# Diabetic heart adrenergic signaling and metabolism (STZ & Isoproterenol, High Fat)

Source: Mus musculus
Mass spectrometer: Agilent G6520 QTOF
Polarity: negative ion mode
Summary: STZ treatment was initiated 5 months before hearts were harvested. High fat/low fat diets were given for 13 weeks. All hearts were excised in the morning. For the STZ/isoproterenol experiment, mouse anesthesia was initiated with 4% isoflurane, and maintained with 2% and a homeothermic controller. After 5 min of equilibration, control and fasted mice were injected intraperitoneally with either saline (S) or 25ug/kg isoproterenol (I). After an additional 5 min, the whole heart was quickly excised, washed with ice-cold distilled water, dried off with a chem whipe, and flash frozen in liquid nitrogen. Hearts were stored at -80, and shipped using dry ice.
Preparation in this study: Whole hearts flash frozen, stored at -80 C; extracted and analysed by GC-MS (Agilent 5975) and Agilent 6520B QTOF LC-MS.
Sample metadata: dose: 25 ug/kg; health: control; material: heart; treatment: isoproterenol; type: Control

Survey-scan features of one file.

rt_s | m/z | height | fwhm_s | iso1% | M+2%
981 | 194.896 | 1.4e3 | 23 | - | -
982 | 197.955 | 9.8e2 | 11 | - | -
983 | 141.006 | 1.2e3 | 25 | - | -
983 | 116.949 | 9.3e2 | 10 | - | -
987 | 122.959 | 1.8e3 | 59 | - | -
987 | 461.255 | 1.6e3 | 7 | - | -
987 | 274.037 | 1.3e3 | 18 | - | -
989 | 515.261 | 1.0e3 | 36 | 39 | -
990 | 327.005 | 8.9e2 | 22 | - | -
992 | 210.916 | 1.2e3 | 7 | - | -
997 | 116.951 | 1.1e3 | 22 | - | -
997 | 447.253 | 9.9e2 | 121 | - | -
997 | 581.343 | 8.0e2 | 31 | - | -
998 | 470.238 | 1.1e3 | 12 | 49 | -
998 | 959.938 | 9.9e2 | 150 | - | -
999 | 327.003 | 8.2e2 | 23 | - | -
1002 | 134.885 | 1.4e3 | 95 | - | -
1002 | 441.112 | 1.0e3 | 50 | - | -
1004 | 714.136 | 2.2e3 | 17 | 35 | -
1004 | 339.016 | 8.7e2 | 93 | - | -
1006 | 447.257 | 9.2e2 | 9 | - | -
1009 | 463.252 | 9.9e2 | 17 | - | -
1011 | 174.947 | 9.2e2 | 21 | - | -
1013 | 490.262 | 8.5e2 | 8 | - | -
1015 | 488.255 | 8.6e2 | 27 | - | -
1015 | 435.264 | 8.0e2 | 22 | - | -
1017 | 325.006 | 1.8e3 | 62 | - | -
1017 | 194.895 | 1.5e3 | 38 | - | -
1017 | 308.059 | 9.5e2 | 39 | - | -
1017 | 327.007 | 8.3e2 | 12 | - | -
1019 | 249.020 | 1.2e3 | 29 | - | -
1021 | 390.233 | 8.9e2 | 55 | - | -
1021 | 463.256 | 8.1e2 | 12 | - | -
1022 | 141.007 | 8.5e2 | 44 | - | -
1024 | 283.250 | 1.2e3 | 11 | - | -
1024 | 503.253 | 1.0e3 | 35 | - | -
1025 | 515.264 | 8.2e2 | 19 | - | -
1027 | 345.071 | 1.6e3 | 9 | - | -
1028 | 274.039 | 1.2e3 | 37 | - | -
1028 | 248.959 | 8.2e2 | 60 | - | -
1029 | 196.893 | 9.6e2 | 40 | - | -
1031 | 214.902 | 1.2e3 | 26 | - | -
1032 | 461.251 | 1.9e3 | 64 | - | -
1035 | 134.887 | 1.1e3 | 21 | - | -
1035 | 268.887 | 1.0e3 | 25 | - | -
1035 | 513.270 | 8.3e2 | 16 | - | -
1036 | 194.898 | 1.4e3 | 15 | - | -
1036 | 449.269 | 1.0e3 | 89 | - | -
1037 | 325.007 | 1.6e3 | 50 | - | -
1038 | 156.931 | 1.0e3 | 24 | - | -
1041 | 194.897 | 1.7e3 | 40 | - | -
1044 | 196.892 | 1.2e3 | 37 | - | -
1049 | 249.020 | 8.0e2 | 9 | - | -
1051 | 274.037 | 1.1e3 | 27 | - | -
1052 | 1112.946 | 1.0e3 | 423 | - | -
1052 | 470.240 | 8.1e2 | 7 | - | -
1053 | 283.248 | 1.5e3 | 74 | - | -
1054 | 408.262 | 8.9e2 | 44 | - | -
1055 | 201.014 | 9.7e2 | 56 | - | -
1059 | 274.041 | 8.7e2 | 9 | - | -
1060 | 364.873 | 1.3e3 | 43 | - | -
1060 | 249.025 | 1.1e3 | 23 | - | -
1060 | 463.246 | 9.3e2 | 8 | - | -
1061 | 345.073 | 1.1e3 | 55 | - | -
1061 | 159.003 | 9.2e2 | 20 | - | -
1065 | 449.270 | 1.3e3 | 158 | - | -
1067 | 307.064 | 1.2e3 | 50 | - | -
1067 | 503.257 | 9.3e2 | 22 | - | -
1070 | 408.261 | 8.7e2 | 15 | - | -
1072 | 248.958 | 8.3e2 | 53 | - | -
1075 | 433.275 | 3.2e3 | 285 | - | -
1075 | 132.925 | 9.8e2 | 46 | - | -
1079 | 937.970 | 1.9e3 | 553 | - | -
1079 | 203.056 | 1.2e3 | 16 | - | -
1082 | 434.277 | 1.4e3 | 137 | - | -
1084 | 173.947 | 1.4e3 | 81 | - | -
1084 | 217.072 | 9.7e2 | 8 | - | -
1085 | 463.249 | 1.2e3 | 30 | - | -
1086 | 194.895 | 1.6e3 | 18 | - | -
1086 | 447.253 | 1.2e3 | 154 | - | -
1090 | 229.070 | 2.4e3 | 42 | - | -
1091 | 310.886 | 1.6e3 | 88 | - | -
1091 | 194.899 | 1.5e3 | 17 | - | -
1091 | 325.006 | 1.5e3 | 25 | - | -
1092 | 239.020 | 1.2e3 | 16 | - | -
1094 | 828.958 | 1.3e3 | 310 | - | -
1094 | 274.038 | 1.2e3 | 34 | - | -
1094 | 231.086 | 9.6e2 | 7 | - | -
1094 | 209.921 | 9.0e2 | 54 | - | -
1094 | 488.259 | 8.2e2 | 29 | - | -
1095 | 214.902 | 1.8e3 | 97 | - | -
1096 | 252.041 | 1.5e3 | 12 | - | -
1096 | 463.016 | 8.4e2 | 13 | - | -
1097 | 447.043 | 1.4e3 | 15 | - | -
1097 | 304.047 | 9.8e2 | 16 | - | -
1098 | 435.260 | 8.6e2 | 58 | - | -
1099 | 461.251 | 1.9e3 | 162 | - | -
1100 | 253.036 | 3.6e3 | 23 | 14 | -
1100 | 116.948 | 1.3e3 | 108 | - | -
1101 | 234.909 | 3.4e3 | 103 | - | -
1101 | 231.085 | 1.1e3 | 13 | - | -
1101 | 408.264 | 8.9e2 | 19 | - | -
1102 | 155.936 | 9.0e2 | 59 | - | -
1103 | 320.061 | 1.4e3 | 19 | - | -
1103 | 336.882 | 1.2e3 | 65 | - | -
1104 | 196.892 | 1.5e3 | 59 | - | -
1104 | 245.099 | 1.4e3 | 22 | - | -
1105 | 390.235 | 8.8e2 | 96 | - | -
1106 | 325.009 | 1.4e3 | 29 | - | -
1106 | 156.934 | 1.2e3 | 84 | - | -
1107 | 283.247 | 1.2e3 | 18 | - | -
1108 | 319.064 | 3.2e3 | 20 | - | -
1108 | 210.919 | 2.6e3 | 106 | - | -
1108 | 329.015 | 2.0e3 | 11 | - | -
1108 | 603.935 | 1.2e3 | 393 | - | -
1109 | 288.894 | 3.9e3 | 106 | - | -
1109 | 489.256 | 1.5e3 | 76 | - | -
1109 | 174.945 | 1.3e3 | 98 | - | -
1109 | 340.042 | 9.2e2 | 26 | - | -
1109 | 307.063 | 8.3e2 | 21 | - | -
1110 | 268.887 | 1.3e3 | 77 | - | -
1110 | 391.134 | 9.5e2 | 14 | - | -
1110 | 312.890 | 9.0e2 | 36 | - | -
1111 | 315.028 | 1.1e3 | 14 | - | -
1111 | 177.022 | 9.7e2 | 32 | - | -
1111 | 503.254 | 8.1e2 | 61 | - | -
1112 | 233.911 | 3.7e3 | 96 | - | -
1113 | 287.896 | 1.5e3 | 84 | - | -
1113 | 408.262 | 1.1e3 | 51 | - | -
1115 | 194.900 | 1.4e3 | 18 | - | -
1115 | 488.265 | 8.6e2 | 9 | - | -
1117 | 377.121 | 1.3e3 | 10 | - | -
1117 | 309.085 | 1.3e3 | 14 | - | -
1117 | 345.085 | 9.2e2 | 7 | - | -
1118 | 292.876 | 2.8e3 | 88 | - | -
1118 | 243.087 | 9.4e2 | 17 | - | -
1118 | 275.205 | 9.0e2 | 28 | - | -
1119 | 364.871 | 1.7e3 | 72 | 28 | -
1120 | 272.869 | 8.0e2 | 74 | - | -
1121 | 231.053 | 2.0e3 | 8 | - | -
1121 | 204.900 | 9.3e2 | 24 | - | -
1122 | 188.044 | 3.4e3 | 8 | - | -
1122 | 219.064 | 8.6e2 | 14 | - | -
1123 | 59.009 | 1.5e3 | 22 | - | -
1123 | 133.005 | 1.2e3 | 7 | - | -
1125 | 205.058 | 9.2e2 | 16 | - | -
1126 | 322.029 | 1.1e3 | 11 | - | -
1126 | 635.095 | 8.5e2 | 9 | - | -
1127 | 218.054 | 3.5e3 | 10 | - | -
1127 | 203.050 | 1.7e3 | 6 | - | -
1128 | 88.033 | 1.7e3 | 8 | - | -
1128 | 156.019 | 1.6e3 | 8 | - | -
1128 | 283.248 | 1.3e3 | 232 | - | -
1128 | 112.035 | 1.1e3 | 9 | - | -
1129 | 407.261 | 3.1e3 | 228 | - | -
1130 | 114.011 | 2.2e3 | 8 | - | -
1132 | 644.001 | 2.6e3 | 9 | 20 | -
1133 | 82.060 | 2.4e3 | 6 | - | -
1133 | 161.035 | 1.7e3 | 8 | - | -
1133 | 189.045 | 1.3e3 | 4 | - | -
1134 | 250.989 | 3.0e3 | 5 | - | -
1134 | 103.032 | 2.2e3 | 7 | - | -
1134 | 328.965 | 2.2e3 | 5 | - | -
1134 | 145.043 | 1.8e3 | 8 | - | -
1134 | 126.047 | 1.1e3 | 6 | - | -
1134 | 177.028 | 1.0e3 | 11 | - | -
1136 | 173.070 | 1.8e3 | 7 | - | -
1136 | 536.045 | 1.7e3 | 10 | - | -
1136 | 303.035 | 1.4e3 | 8 | - | -
1137 | 564.040 | 1.1e3 | 10 | - | -
1138 | 288.026 | 1.6e3 | 6 | - | -
1138 | 938.964 | 1.1e3 | 336 | - | -
1139 | 572.055 | 4.3e3 | 18 | - | -
1140 | 622.064 | 1.5e3 | 8 | - | -
1140 | 73.022 | 1.1e3 | 11 | - | -
1140 | 72.012 | 9.1e2 | 15 | - | -
1141 | 235.977 | 3.5e3 | 24 | - | -
1141 | 170.958 | 1.8e3 | 14 | - | -
1141 | 348.009 | 1.6e3 | 7 | - | -
1141 | 638.038 | 8.7e2 | 6 | - | -
1142 | 157.001 | 2.0e3 | 10 | - | -
1142 | 300.034 | 1.4e3 | 13 | - | -
1142 | 158.003 | 1.1e3 | 12 | - | -
1142 | 238.975 | 1.0e3 | 20 | - | -
1142 | 316.950 | 1.0e3 | 19 | - | -
1142 | 228.982 | 9.2e2 | 9 | - | -
1143 | 386.951 | 2.7e3 | 11 | 28 | 19
1143 | 278.023 | 2.5e3 | 10 | - | -
1143 | 136.975 | 2.2e3 | 14 | - | -
1143 | 587.005 | 1.6e3 | 11 | - | -
1143 | 573.057 | 1.2e3 | 14 | - | -
1143 | 74.018 | 1.2e3 | 12 | - | -
1144 | 159.000 | 4.0e3 | 12 | - | -
1144 | 72.987 | 1.3e3 | 15 | - | -
1144 | 542.045 | 8.0e2 | 10 | - | -
1145 | 313.953 | 2.2e3 | 26 | - | -
1145 | 304.975 | 9.8e2 | 8 | - | -
1146 | 190.961 | 8.9e2 | 14 | - | -
1148 | 134.884 | 1.1e3 | 17 | - | -
1150 | 237.976 | 1.7e3 | 20 | - | -
